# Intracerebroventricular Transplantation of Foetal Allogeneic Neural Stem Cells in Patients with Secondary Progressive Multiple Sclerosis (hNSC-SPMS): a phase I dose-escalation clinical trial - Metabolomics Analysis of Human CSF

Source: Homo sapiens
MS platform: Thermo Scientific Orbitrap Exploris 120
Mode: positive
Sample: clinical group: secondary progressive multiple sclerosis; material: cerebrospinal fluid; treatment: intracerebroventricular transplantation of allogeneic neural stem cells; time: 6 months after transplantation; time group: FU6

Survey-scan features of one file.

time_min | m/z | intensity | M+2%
1.98 | 264.157 | 6.2e5 | -
1.98 | 242.175 | 5.5e5 | -
1.98 | 392.259 | 2.8e5 | -
1.98 | 73.047 | 2.4e5 | -
1.98 | 798.537 | 2.1e5 | -
1.98 | 433.298 | 2.0e5 | -
1.98 | 424.766 | 9.7e4 | -
1.98 | 406.274 | 9.4e4 | -
1.98 | 88.076 | 8.5e4 | -
1.98 | 99.512 | 6.4e5 | -
1.98 | 115.073 | 6.2e5 | -
1.98 | 379.251 | 2.7e5 | -
1.98 | 629.196 | 2.0e5 | -
1.98 | 91.057 | 1.9e5 | -
1.98 | 413.266 | 1.9e5 | -
1.98 | 520.139 | 1.4e5 | -
1.98 | 227.128 | 1.1e5 | -
1.98 | 131.089 | 1.1e5 | -
1.98 | 803.500 | 9.8e4 | -
1.98 | 158.154 | 6.1e4 | -
1.99 | 183.078 | 5.3e5 | -
1.99 | 211.096 | 4.9e5 | -
1.99 | 179.064 | 3.1e5 | -
1.99 | 202.016 | 2.5e5 | -
1.99 | 132.531 | 2.0e5 | -
1.99 | 268.063 | 1.2e5 | -
1.99 | 136.062 | 8.5e4 | -
1.99 | 771.541 | 8.1e4 | -
1.99 | 731.538 | 6.0e4 | -
1.99 | 419.756 | 8.7e5 | -
1.99 | 68.993 | 4.2e5 | -
1.99 | 139.075 | 2.4e5 | -
1.99 | 154.123 | 1.8e5 | -
1.99 | 413.780 | 1.5e5 | -
1.99 | 797.530 | 1.4e5 | -
1.99 | 417.750 | 1.3e5 | -
1.99 | 393.740 | 1.2e5 | -
1.99 | 341.305 | 8.8e4 | -
1.99 | 129.127 | 7.6e4 | -
1.99 | 98.016 | 7.1e4 | -
2.00 | 230.248 | 3.9e5 | -
2.00 | 198.185 | 2.3e5 | -
2.00 | 83.060 | 2.1e5 | -
2.00 | 119.014 | 2.0e5 | -
2.00 | 434.306 | 1.5e5 | -
2.00 | 770.033 | 1.2e5 | -
2.00 | 718.594 | 8.7e4 | -
2.00 | 413.756 | 8.3e4 | -
2.00 | 157.013 | 7.9e4 | -
2.00 | 146.081 | 7.2e4 | -
2.00 | 258.206 | 2.5e5 | -
2.00 | 205.017 | 2.4e5 | -
2.00 | 203.081 | 2.1e5 | -
2.00 | 398.767 | 1.8e5 | -
2.00 | 201.149 | 1.5e5 | -
2.00 | 730.535 | 1.5e5 | -
2.00 | 99.081 | 1.4e5 | -
2.00 | 203.085 | 1.3e5 | -
2.00 | 357.803 | 1.3e5 | -
2.00 | 812.046 | 1.2e5 | -
2.00 | 398.341 | 1.1e5 | -
2.00 | 350.294 | 1.0e5 | -
2.01 | 419.250 | 8.1e5 | -
2.01 | 161.096 | 3.9e5 | -
2.01 | 183.138 | 3.7e5 | -
2.01 | 389.251 | 3.2e5 | -
2.01 | 184.073 | 2.2e5 | -
2.01 | 538.145 | 2.1e5 | -
2.01 | 165.127 | 2.0e5 | -
2.01 | 786.031 | 1.6e5 | -
2.01 | 250.619 | 1.3e5 | -
2.01 | 384.325 | 1.2e5 | -
2.01 | 111.023 | 9.3e4 | -
2.01 | 397.834 | 8.4e4 | -
2.01 | 241.180 | 8.3e4 | -
2.01 | 405.285 | 5.9e5 | -
2.01 | 421.266 | 4.4e5 | -
2.01 | 151.123 | 3.9e5 | -
2.01 | 706.584 | 2.0e5 | -
2.01 | 369.264 | 1.3e5 | -
2.01 | 114.066 | 1.1e5 | -
2.01 | 421.768 | 1.1e5 | -
2.01 | 810.537 | 1.1e5 | -
2.01 | 412.260 | 9.9e4 | -
2.01 | 327.253 | 9.1e4 | -
2.01 | 224.063 | 5.5e4 | -
2.02 | 387.274 | 7.4e5 | -
2.02 | 288.253 | 1.7e5 | -
2.02 | 521.118 | 1.3e5 | -
2.02 | 340.285 | 1.3e5 | -
2.02 | 772.549 | 1.0e5 | -
2.02 | 410.751 | 9.6e4 | -
2.02 | 227.164 | 5.8e4 | -
2.02 | 171.149 | 7.5e5 | -
2.02 | 212.164 | 5.8e5 | -
2.02 | 234.146 | 3.9e5 | -
2.02 | 186.131 | 3.9e5 | -
2.02 | 422.311 | 3.0e5 | -
2.02 | 230.106 | 2.2e5 | -
2.02 | 288.290 | 1.9e5 | -
